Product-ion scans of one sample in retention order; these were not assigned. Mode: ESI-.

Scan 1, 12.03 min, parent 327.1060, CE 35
Peak m/z	Relative intensity
110.9792	1
112.9910	1
128.9841	6
147.0492	100
185.2088	1
193.1389	2
194.9802	1
237.1695	6
250.9701	3
267.2658	1
309.0815	4

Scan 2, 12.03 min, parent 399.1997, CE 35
Peak m/z	Relative intensity
147.0172	100
195.1021	10
237.1289	6
258.9481	7
301.1939	5
325.1701	19
339.3346	9
354.9492	12

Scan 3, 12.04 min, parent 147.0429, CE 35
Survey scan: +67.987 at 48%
Peak m/z	Relative intensity
102.9822	5
111.0350	1
128.9146	100

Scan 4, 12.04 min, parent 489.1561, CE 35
Peak m/z	Relative intensity
143.0699	1
147.0955	84
160.9852	3
179.0136	19
221.1247	1
237.0492	6
259.2183	1
280.9386	5
323.0081	4
339.1495	1
341.1919	100
341.9950	1
353.0950	1

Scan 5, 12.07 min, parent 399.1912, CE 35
Peak m/z	Relative intensity
147.0954	100
178.9200	15
195.1352	30
227.1390	8
236.9883	9
262.8851	8
278.9402	6
310.7849	14
325.1578	11
381.1358	21

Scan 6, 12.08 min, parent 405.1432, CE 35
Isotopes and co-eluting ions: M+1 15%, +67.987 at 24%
Peak m/z	Relative intensity
127.9527	1
128.8351	10
147.1025	100
158.9830	2
243.1269	25
360.7406	6

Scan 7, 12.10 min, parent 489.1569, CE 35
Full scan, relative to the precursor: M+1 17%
Peak m/z	Relative intensity
147.0883	37
343.1189	100
355.0867	4

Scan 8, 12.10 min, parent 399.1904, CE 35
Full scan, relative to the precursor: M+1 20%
Peak m/z	Relative intensity
147.1232	100
250.8815	22
339.3117	22
352.7086	31
372.1408	33

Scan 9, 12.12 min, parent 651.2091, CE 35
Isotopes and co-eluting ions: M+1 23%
Peak m/z	Relative intensity
340.9698	6
383.1140	28
412.9841	4
442.3219	6
443.0042	34
444.0991	2
503.0718	100
503.8537	2
632.9667	4

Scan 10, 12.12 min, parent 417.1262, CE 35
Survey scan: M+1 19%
Peak m/z	Relative intensity
130.8375	11
178.8509	20
193.2277	100
268.7509	43
282.8603	21
289.0411	21
290.0447	7
329.0799	30
357.2494	11
359.1176	12
398.9347	14

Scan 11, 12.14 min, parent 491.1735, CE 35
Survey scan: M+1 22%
Peak m/z	Relative intensity
147.0554	46
343.2156	100
355.0267	1

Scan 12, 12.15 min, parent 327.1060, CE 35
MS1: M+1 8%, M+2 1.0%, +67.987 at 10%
Peak m/z	Relative intensity
129.0868	5
146.9966	100
147.9551	1
149.0285	1
193.1474	1
209.1237	1
241.1330	1
253.0176	1
311.1089	1

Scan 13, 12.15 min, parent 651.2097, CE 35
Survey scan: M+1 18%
Peak m/z	Relative intensity
341.0066	4
383.1528	26
412.4988	2
413.1622	2
442.8987	36
485.0291	1
503.0912	100
504.0734	1
633.1719	2

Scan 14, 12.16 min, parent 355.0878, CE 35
Peak m/z	Relative intensity
113.0820	1
130.9398	2
156.8563	1
174.9503	14
193.0316	35
235.1159	2
265.1129	32
295.2516	4
337.1147	100

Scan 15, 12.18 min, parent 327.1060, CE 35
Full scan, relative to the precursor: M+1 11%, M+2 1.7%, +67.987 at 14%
Peak m/z	Relative intensity
129.0278	7
146.9777	100

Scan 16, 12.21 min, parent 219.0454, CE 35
Peak m/z	Relative intensity
129.0153	1
147.0543	3
181.0531	100
182.0450	1
183.1527	5

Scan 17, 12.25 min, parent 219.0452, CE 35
Peak m/z	Relative intensity
147.1077	3
181.0468	100
182.2183	1
183.1336	4
201.0247	1

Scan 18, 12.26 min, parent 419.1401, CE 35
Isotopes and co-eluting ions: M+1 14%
Peak m/z	Relative intensity
188.1493	2
210.9984	5
237.1346	100
255.7996	4
278.1512	6
343.2234	17
375.2143	5
382.9532	3
386.8335	6
400.8357	5

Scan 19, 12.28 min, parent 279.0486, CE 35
Peak m/z	Relative intensity
78.9687	2
96.8631	100
189.0631	1

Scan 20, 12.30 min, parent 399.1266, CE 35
Peak m/z	Relative intensity
128.9815	63
147.0555	51
171.0667	60
178.9642	24
237.1031	41
253.1478	100
324.7731	25
353.1404	85
355.2957	60
380.4289	32
381.1560	27

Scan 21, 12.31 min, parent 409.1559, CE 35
Peak m/z	Relative intensity
146.8890	2
181.1144	3
185.0096	100
187.1363	7
223.1133	23
226.9878	3
293.1511	3
318.9033	2
325.2324	7
326.8617	3
336.8250	6
349.0661	4
391.2361	14

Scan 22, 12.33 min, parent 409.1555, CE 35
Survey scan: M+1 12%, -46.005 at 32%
Peak m/z	Relative intensity
156.1319	3
185.0166	100
185.9108	2
217.1046	2
223.0773	26
226.8966	2
263.0740	2
286.9851	2
311.1065	2
325.2631	8
349.1806	11
363.3549	6
391.1181	9

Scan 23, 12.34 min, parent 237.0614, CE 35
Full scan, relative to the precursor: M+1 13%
Peak m/z	Relative intensity
131.0478	2
203.1273	3
221.0410	100

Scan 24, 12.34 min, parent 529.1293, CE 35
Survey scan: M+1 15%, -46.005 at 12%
Peak m/z	Relative intensity
178.8647	2
185.0129	16
343.1231	100
344.3389	1

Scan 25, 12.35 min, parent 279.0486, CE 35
Peak m/z	Relative intensity
78.9756	3
96.8661	100
189.0704	1
261.0973	1

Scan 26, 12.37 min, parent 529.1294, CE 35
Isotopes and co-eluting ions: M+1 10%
Peak m/z	Relative intensity
179.0607	1
185.0533	17
343.1187	100

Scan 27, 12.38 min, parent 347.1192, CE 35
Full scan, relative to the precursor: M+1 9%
Peak m/z	Relative intensity
147.0083	1
165.0322	100
175.0651	7
179.1758	1
180.8125	4
183.0052	6
251.0547	2
258.9039	4
286.9409	1
290.1388	2
311.2507	9
317.0794	5
329.1936	28

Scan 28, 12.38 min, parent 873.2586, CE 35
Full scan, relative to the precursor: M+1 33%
Peak m/z	Relative intensity
343.0753	18
529.2310	100
531.0693	7
752.7902	6
792.8117	7
854.7769	24

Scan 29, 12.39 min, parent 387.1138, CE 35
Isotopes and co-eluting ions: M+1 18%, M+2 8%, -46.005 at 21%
Peak m/z	Relative intensity
158.9639	1
180.9454	9
205.0982	5
223.2094	15
233.1053	1
246.9815	6
265.0726	18
265.9631	1
273.0477	28
279.1914	7
280.3392	2
293.2874	7
333.1609	2
341.2089	100
351.0451	10
357.2787	2
369.1806	91
370.3609	3

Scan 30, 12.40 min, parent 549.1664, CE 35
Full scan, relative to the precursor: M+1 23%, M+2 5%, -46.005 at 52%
Peak m/z	Relative intensity
503.2194	100

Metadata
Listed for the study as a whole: Petroselinum crispum, blank sample
MS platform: LTQ-FT (Thermo Fisher Scientific)
This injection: tissue: shoot; cultivar: Paramount; treatment: greenhouse grown, 15N labeled
Dataset: LC-MS analysis of parsley
